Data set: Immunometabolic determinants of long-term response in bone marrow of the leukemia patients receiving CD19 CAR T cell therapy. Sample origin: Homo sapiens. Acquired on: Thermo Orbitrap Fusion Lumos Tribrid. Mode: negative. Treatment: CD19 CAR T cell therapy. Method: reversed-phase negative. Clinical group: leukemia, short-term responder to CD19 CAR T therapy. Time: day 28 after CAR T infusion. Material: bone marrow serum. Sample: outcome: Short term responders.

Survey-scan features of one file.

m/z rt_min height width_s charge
449.043 12.20 3.0e5 25 -
515.034 12.20 2.4e5 10 -
508.987 12.20 2.4e5 4 -
375.026 12.20 2.3e5 7 -
285.016 12.20 2.3e5 4 -
675.046 12.21 3.2e5 4 -
228.994 12.21 2.9e5 5 -
525.037 12.21 2.6e5 9 -
677.026 12.22 2.4e5 6 -
637.012 12.23 3.0e5 8 -
463.040 12.23 2.8e5 11 -
553.032 12.23 2.5e5 7 -
334.977 12.23 2.4e5 5 -
441.036 12.24 2.6e5 9 -
102.932 12.24 2.1e5 3 -
310.839 12.25 4.5e5 15 -
185.003 12.25 2.5e5 3 -
285.017 12.27 2.9e5 3 -
200.859 12.29 3.0e5 9 -
216.989 12.29 2.8e5 13 -
308.841 12.30 2.8e5 7 -
423.027 12.30 2.7e5 18 -
411.385 12.31 9.0e5 3 -
342.983 12.31 8.6e5 26 -
312.836 12.31 4.4e5 17 -
591.029 12.31 4.1e5 26 -
224.997 12.31 3.4e5 32 -
253.010 12.31 2.9e5 13 -
549.453 12.31 2.5e5 11 -
455.034 12.31 2.3e5 8 -
573.038 12.31 2.3e5 5 -
277.144 12.32 1.3e6 6 -
599.016 12.32 3.3e5 10 -
649.032 12.32 2.8e5 16 -
576.472 12.32 2.7e5 3 -
589.013 12.33 3.0e5 11 -
356.979 12.35 3.8e5 24 -
495.442 12.36 3.3e5 5 -
671.036 12.36 3.1e5 4 -
311.169 12.36 2.3e5 4 -
591.391 12.38 5.0e5 6 -
677.026 12.38 3.6e5 4 -
128.929 12.38 3.1e5 13 -
831.596 12.38 2.9e5 8 -
159.066 12.41 2.6e5 4 -
363.027 12.42 2.7e5 6 -
215.092 12.42 2.7e5 8 -
308.979 12.42 2.6e5 9 -
521.044 12.42 2.4e5 4 -
234.983 12.42 2.4e5 9 -
523.040 12.43 3.0e5 5 -
623.017 12.43 2.7e5 4 -
255.026 12.43 2.6e5 9 -
605.407 12.44 3.8e5 4 -
296.980 12.44 2.6e5 5 -
286.976 12.45 7.7e5 9 -
493.050 12.45 2.7e5 11 -
653.046 12.45 2.4e5 4 -
310.977 12.46 6.0e5 7 -
561.380 12.46 2.9e5 5 -
637.012 12.47 2.6e5 4 -
375.027 12.47 2.4e5 4 -
221.004 12.48 3.3e5 49 -
441.037 12.48 3.1e5 9 -
503.034 12.49 3.3e5 5 -
577.484 12.52 3.4e5 5 -
132.991 12.52 3.0e5 19 -
372.974 12.52 3.0e5 21 -
384.993 12.53 1.2e6 110 -
340.985 12.53 7.3e5 68 -
506.015 12.53 3.7e5 11 -
465.305 12.53 3.6e5 19 -
641.046 12.53 3.5e5 15 -
334.977 12.53 3.1e5 14 -
331.020 12.53 3.1e5 5 -
388.986 12.54 6.1e5 113 -
328.986 12.54 5.1e5 104 -
516.019 12.54 3.7e5 5 -
306.983 12.55 4.1e5 34 -
575.054 12.55 3.6e5 15 -
461.043 12.55 3.0e5 5 -
485.025 12.56 1.3e6 64 -
428.999 12.56 1.1e6 70 -
499.021 12.56 9.7e5 129 -
376.986 12.56 9.7e5 110 -
350.989 12.56 9.6e5 111 -
360.992 12.56 7.2e5 111 -
581.527 12.56 6.3e5 7 -
200.998 12.56 4.4e5 62 -
597.056 12.56 4.3e5 17 -
465.432 12.56 4.0e5 2 -
173.003 12.56 3.6e5 60 -
332.979 12.56 3.6e5 7 -
375.007 12.57 8.1e5 132 -
579.440 12.57 6.6e5 2 -
370.978 12.57 4.9e5 22 -
687.031 12.57 4.7e5 15 -
673.015 12.57 4.4e5 9 -
319.019 12.57 3.7e5 6 -
725.043 12.59 2.9e5 5 -
